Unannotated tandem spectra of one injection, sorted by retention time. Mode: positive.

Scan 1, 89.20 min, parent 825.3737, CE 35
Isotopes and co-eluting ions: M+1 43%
(271.0839, 100.0); (272.1901, 8.1); (313.2272, 2.7); (403.2496, 2.3); (675.3336, 4.7); (693.3126, 57.1); (694.3956, 13.2)

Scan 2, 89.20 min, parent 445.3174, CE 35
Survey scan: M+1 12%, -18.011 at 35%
(136.9119, 19.0); (181.1409, 19.2); (231.1144, 17.4); (263.1156, 15.6); (287.1288, 38.3); (289.1996, 19.1); (301.3129, 15.6); (315.0626, 17.3); (333.0826, 32.9); (343.9564, 48.4); (347.2874, 19.0); (351.2869, 32.7); (371.8487, 100.0); (383.1826, 41.7); (399.4777, 17.3); (401.2636, 39.7); (427.3206, 65.5); (428.8622, 38.0)

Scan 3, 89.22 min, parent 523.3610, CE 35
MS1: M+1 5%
(183.9652, 100.0); (185.0883, 19.9); (479.5383, 2.5); (504.4139, 28.3); (505.3688, 52.3)

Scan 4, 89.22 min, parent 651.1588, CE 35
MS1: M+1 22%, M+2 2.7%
(271.0978, 100.0); (313.1238, 2.0); (403.3311, 2.9); (433.1838, 2.8); (475.2915, 2.3); (519.2510, 64.4); (565.1364, 3.1); (607.0195, 3.3); (632.5679, 2.9); (633.5105, 3.1)

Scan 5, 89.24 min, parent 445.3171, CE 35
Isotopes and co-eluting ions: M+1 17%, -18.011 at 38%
(135.8570, 13.7); (190.9585, 29.0); (191.9496, 13.7); (207.0015, 12.0); (300.9638, 13.7); (307.2867, 20.5); (342.3874, 17.1); (347.1189, 12.0); (372.0679, 100.0); (383.6613, 20.5); (386.4272, 15.4); (387.4738, 61.3); (391.4388, 12.0); (401.2158, 13.7); (404.4860, 11.9); (409.3643, 50.8); (427.3946, 95.1); (429.2382, 54.4)

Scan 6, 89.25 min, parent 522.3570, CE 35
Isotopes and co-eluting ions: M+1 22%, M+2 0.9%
(184.0115, 100.0); (185.1050, 20.2); (504.5797, 41.6); (505.4549, 82.9)

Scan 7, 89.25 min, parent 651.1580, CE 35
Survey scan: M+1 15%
(271.1618, 100.0); (403.2661, 2.6); (433.0997, 6.3); (475.1412, 3.8); (501.1529, 2.5); (519.2376, 68.3); (565.2431, 7.0); (632.5324, 4.6); (633.3773, 2.4)

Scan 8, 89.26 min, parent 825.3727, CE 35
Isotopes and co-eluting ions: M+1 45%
(271.0848, 100.0); (272.0905, 59.4); (273.1240, 5.4); (313.1899, 2.2); (676.4155, 7.9); (693.4709, 20.5); (694.3439, 93.8); (695.3123, 17.8)

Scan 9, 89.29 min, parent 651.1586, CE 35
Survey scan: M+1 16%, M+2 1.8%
(271.1423, 100.0); (433.1843, 5.8); (475.1671, 3.7); (519.1497, 70.5); (565.1937, 6.5); (632.8318, 5.5); (633.5477, 2.5)

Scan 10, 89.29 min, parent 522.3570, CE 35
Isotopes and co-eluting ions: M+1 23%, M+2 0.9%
(183.9915, 100.0); (185.0879, 11.8); (504.4846, 41.3); (505.5344, 37.4)

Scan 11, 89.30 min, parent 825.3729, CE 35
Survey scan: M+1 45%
(271.0948, 100.0); (272.0869, 60.0); (273.0921, 8.2); (676.4399, 3.5); (677.4023, 2.3); (693.3163, 16.7); (694.3060, 87.3); (695.3647, 22.9); (808.6285, 2.1); (809.7400, 2.1)

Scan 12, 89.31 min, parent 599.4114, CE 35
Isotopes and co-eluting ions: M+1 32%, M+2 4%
(221.1625, 15.9); (299.2318, 6.4); (349.1943, 4.7); (365.2183, 5.7); (377.3692, 13.1); (387.3058, 4.6); (405.2499, 13.3); (419.2635, 6.2); (441.4280, 5.3); (449.4005, 5.1); (451.9554, 5.9); (489.4525, 7.1); (507.5089, 89.6); (545.5673, 5.5); (553.3777, 5.7); (563.4311, 13.1); (571.3974, 4.9); (581.4901, 100.0)

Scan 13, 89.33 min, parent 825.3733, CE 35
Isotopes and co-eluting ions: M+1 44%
(271.0585, 100.0); (272.1644, 46.5); (273.1620, 4.6); (676.4379, 4.5); (693.4775, 21.8); (694.3052, 77.5); (695.3538, 15.5); (808.4323, 2.0)

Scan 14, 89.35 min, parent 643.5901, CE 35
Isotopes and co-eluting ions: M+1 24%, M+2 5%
(412.6915, 9.4); (463.2820, 10.7); (473.1963, 9.4); (483.7449, 12.0); (491.4534, 11.4); (493.7009, 11.3); (503.5350, 10.0); (507.3642, 12.1); (509.2854, 10.0); (517.2387, 9.4); (537.5344, 27.9); (539.4057, 14.3); (588.5654, 11.0); (597.6396, 13.4); (611.2253, 47.8); (614.0985, 22.1); (625.4208, 100.0); (626.4368, 20.0)

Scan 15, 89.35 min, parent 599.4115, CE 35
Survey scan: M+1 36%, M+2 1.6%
(221.0206, 35.6); (223.1348, 7.8); (233.1649, 9.5); (299.3442, 5.4); (323.2012, 5.9); (325.3259, 7.7); (365.3433, 8.5); (376.9284, 7.0); (387.3481, 22.0); (405.3574, 19.5); (415.2820, 6.9); (423.3461, 18.2); (427.3558, 7.5); (431.4967, 7.0); (441.4087, 6.2); (507.4142, 100.0); (563.4279, 17.4); (581.3531, 93.5)

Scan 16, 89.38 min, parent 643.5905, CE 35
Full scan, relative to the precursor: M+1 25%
(302.7657, 6.8); (333.0752, 8.3); (335.2325, 9.0); (405.3447, 10.9); (425.5195, 6.8); (455.4022, 9.0); (459.1945, 6.9); (480.9949, 11.1); (504.1232, 12.5); (524.0229, 10.9); (557.6149, 7.3); (580.4721, 12.5); (583.9093, 8.5); (584.5615, 8.3); (598.9177, 12.5); (607.4065, 19.2); (611.0170, 20.8); (625.4245, 100.0)

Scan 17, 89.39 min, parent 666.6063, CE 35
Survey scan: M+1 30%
(329.3638, 15.5); (407.1966, 8.0); (408.1212, 12.9); (423.8286, 13.0); (462.0576, 15.5); (465.1815, 8.7); (467.1559, 15.7); (525.5364, 13.0); (531.4822, 10.5); (544.0593, 7.8); (558.1065, 7.9); (597.4260, 12.9); (620.2737, 7.9); (630.1232, 19.8); (633.5117, 7.9); (647.4352, 12.9); (648.4786, 100.0); (649.2288, 15.6)

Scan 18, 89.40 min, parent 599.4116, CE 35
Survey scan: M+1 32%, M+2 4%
(181.1658, 5.7); (203.1997, 6.2); (209.1204, 5.5); (221.1093, 25.4); (247.2055, 8.8); (275.2651, 6.8); (281.2718, 10.9); (299.3182, 6.1); (373.2654, 7.6); (387.4203, 17.4); (405.1642, 8.6); (423.2960, 17.3); (489.4851, 8.4); (507.4290, 96.3); (563.4476, 17.4); (569.6623, 5.7); (581.4285, 100.0); (590.1779, 5.0)

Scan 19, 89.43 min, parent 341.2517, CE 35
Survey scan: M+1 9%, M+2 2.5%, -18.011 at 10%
(120.9922, 2.1); (149.1110, 2.3); (169.0229, 2.9); (173.0561, 2.5); (187.1004, 2.7); (247.2583, 2.9); (305.2435, 4.9); (323.2659, 100.0)

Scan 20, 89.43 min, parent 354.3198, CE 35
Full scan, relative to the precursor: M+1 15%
(280.3129, 2.3); (295.1110, 6.9); (313.2219, 100.0); (331.0128, 52.7); (336.2650, 15.2)

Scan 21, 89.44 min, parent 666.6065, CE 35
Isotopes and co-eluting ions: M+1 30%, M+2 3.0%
(263.1434, 9.1); (313.2579, 15.2); (360.2378, 9.2); (419.4981, 10.6); (442.4622, 10.0); (444.3271, 12.1); (449.0750, 9.2); (465.3981, 11.5); (496.6997, 20.4); (528.4980, 13.6); (535.4468, 9.2); (561.1071, 8.5); (624.5604, 8.5); (625.6348, 25.6); (630.8119, 9.1); (643.2125, 10.6); (648.1626, 100.0); (649.0917, 42.0)

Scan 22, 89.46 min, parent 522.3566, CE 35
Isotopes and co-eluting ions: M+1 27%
(184.0028, 100.0); (504.4003, 68.0)

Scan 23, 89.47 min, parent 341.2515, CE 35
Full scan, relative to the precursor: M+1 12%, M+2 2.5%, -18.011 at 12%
(121.0597, 2.2); (173.0745, 3.3); (247.1818, 2.6); (305.2389, 3.6); (323.2928, 100.0)

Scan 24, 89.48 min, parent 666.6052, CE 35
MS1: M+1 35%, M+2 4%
(232.8482, 18.0); (329.2436, 39.6); (346.9086, 18.0); (376.2782, 20.2); (384.3990, 20.1); (390.0702, 23.0); (398.0212, 37.7); (474.5120, 28.8); (495.3688, 24.4); (521.9055, 30.9); (525.3206, 18.2); (540.7494, 20.9); (552.3932, 33.1); (585.6985, 24.4); (635.6400, 35.2); (648.2139, 91.8); (648.9330, 100.0); (649.5497, 54.7)

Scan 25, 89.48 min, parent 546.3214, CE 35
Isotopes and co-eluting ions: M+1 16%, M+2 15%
(296.2776, 6.3); (319.3126, 3.3); (331.1714, 3.4); (337.0339, 2.0); (362.2742, 6.5); (380.3154, 8.6); (405.4362, 41.6); (448.4348, 4.3); (485.3340, 72.3); (503.4246, 23.7); (528.2911, 100.0); (529.0493, 2.4)

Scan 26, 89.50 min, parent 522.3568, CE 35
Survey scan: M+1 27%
(183.9872, 100.0); (504.4227, 66.9)

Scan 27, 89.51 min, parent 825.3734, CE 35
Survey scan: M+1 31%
(271.1381, 100.0); (675.4099, 5.9); (693.3635, 75.4); (806.7128, 3.4)

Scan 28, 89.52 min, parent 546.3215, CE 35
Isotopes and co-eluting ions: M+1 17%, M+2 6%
(293.2451, 2.2); (331.3646, 2.3); (337.3839, 2.2); (348.3316, 2.2); (362.2583, 9.2); (380.2556, 13.7); (392.3943, 3.0); (405.3658, 41.5); (426.3553, 2.2); (448.3973, 5.8); (485.4383, 86.3); (486.4156, 4.2); (503.3017, 25.6); (528.3177, 100.0); (529.2618, 3.2)

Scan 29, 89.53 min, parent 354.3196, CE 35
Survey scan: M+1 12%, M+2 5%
(295.2422, 9.0); (313.2123, 100.0); (326.3627, 15.1); (331.1772, 42.1); (336.2373, 20.8); (337.2618, 2.6)

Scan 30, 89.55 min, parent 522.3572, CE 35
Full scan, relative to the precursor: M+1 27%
(184.0338, 100.0); (504.4075, 63.6)

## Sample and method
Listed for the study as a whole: Petroselinum crispum, blank sample
Mass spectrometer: LTQ-FT (Thermo Fisher Scientific)
Run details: treatment: cultivation shelf grown; tissue: shoot; cultivar: Paramount
Data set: LC-MS analysis of parsley
